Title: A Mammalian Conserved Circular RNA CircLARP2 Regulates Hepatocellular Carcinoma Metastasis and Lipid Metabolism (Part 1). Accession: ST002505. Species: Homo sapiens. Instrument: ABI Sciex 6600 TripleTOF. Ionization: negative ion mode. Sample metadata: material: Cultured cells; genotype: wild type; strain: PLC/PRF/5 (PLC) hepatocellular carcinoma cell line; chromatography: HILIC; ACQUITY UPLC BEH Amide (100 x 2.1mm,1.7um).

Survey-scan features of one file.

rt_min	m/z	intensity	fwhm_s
6.29	679.157	1.3e5	9
6.29	351.013	1.2e5	19
6.29	403.194	1.2e5	10
6.29	542.181	1.1e5	8
6.29	469.224	1.0e5	7
6.29	429.195	9.8e4	4
6.29	477.200	9.6e4	6
6.29	471.182	9.3e4	5
6.31	791.490	5.9e5	23
6.31	651.490	3.1e5	8
6.31	341.224	2.8e5	7
6.31	231.932	2.7e5	17
6.31	719.478	2.6e5	8
6.31	787.466	2.5e5	8
6.31	725.495	2.5e5	7
6.31	963.762	1.1e5	4
6.31	753.161	1.0e5	10
6.33	383.191	2.2e5	10
6.33	793.492	1.7e5	18
6.33	1123.678	1.3e5	7
6.33	368.243	1.3e5	6
6.33	859.477	9.5e4	23
6.35	855.453	1.5e5	8
6.42	806.558	1.1e5	9
6.44	1352.773	3.2e5	10
6.47	792.494	3.8e5	21
6.47	368.891	2.2e5	77
6.49	694.469	1.6e5	10
6.53	550.866	1.3e5	65
6.54	717.522	6.1e5	10
6.54	785.509	1.4e5	10
6.54	618.853	1.1e5	46
6.56	657.500	1.5e5	9
6.56	913.586	1.5e5	6
6.56	841.506	1.2e5	15
6.60	961.608	8.4e5	7
6.60	951.579	7.2e5	7
6.60	978.599	1.4e5	7
6.60	1149.694	1.1e5	10
6.60	1029.594	1.1e5	5
6.61	504.867	1.3e5	72
6.61	442.896	1.2e5	94
6.61	395.910	9.7e4	74
6.63	650.870	1.3e5	61
6.63	717.474	1.0e5	21
6.65	459.329	1.4e5	9
6.67	505.334	2.3e5	8
6.67	686.841	9.3e4	48
6.68	436.879	1.4e5	73
6.70	903.466	2.2e5	10
6.70	867.521	1.3e5	15
6.70	498.850	9.3e4	61
6.76	720.485	2.5e5	13
6.76	478.867	9.5e4	71
6.77	610.448	1.8e5	9
6.83	817.506	4.0e5	23
6.83	572.855	9.4e4	67
6.86	829.491	1.6e5	7
6.90	520.379	5.2e5	10
6.92	588.367	1.2e5	10
6.93	1340.775	2.7e5	8
6.95	564.346	2.2e5	6
6.97	805.490	4.8e5	11
6.97	873.479	1.1e5	7
7.00	333.939	9.8e4	68
7.04	459.329	2.0e5	7
7.06	855.506	7.4e5	9
7.06	645.500	1.7e5	9
7.06	1372.800	9.3e4	9
7.08	705.522	6.2e5	9
7.08	773.510	1.5e5	9
7.08	1137.695	1.3e5	7
7.08	923.494	1.3e5	7
7.09	396.350	3.3e5	8
7.09	490.353	1.6e5	7
7.11	422.365	6.6e5	7
7.11	867.521	2.5e5	13
7.13	820.574	1.1e6	9
7.13	760.553	1.1e5	7
7.13	956.549	1.0e5	9
7.15	888.562	2.0e5	9
7.16	806.507	9.4e4	7
7.18	824.533	2.1e5	10
7.18	778.505	9.3e4	17
7.20	763.563	6.9e5	10
7.22	831.552	1.8e5	9
7.22	927.541	1.4e5	28
7.22	703.542	1.4e5	10
7.24	780.520	2.5e5	9
7.24	1243.721	1.7e5	9
7.24	621.439	1.4e5	7
7.25	1311.708	9.3e4	6
7.31	796.516	7.1e5	10
7.31	864.504	1.4e5	10
7.33	1438.772	2.9e5	7
7.33	717.474	2.0e5	9
7.34	731.537	4.1e5	9
7.34	680.490	1.2e5	9
7.34	1506.758	1.1e5	7
7.36	923.495	2.1e5	9
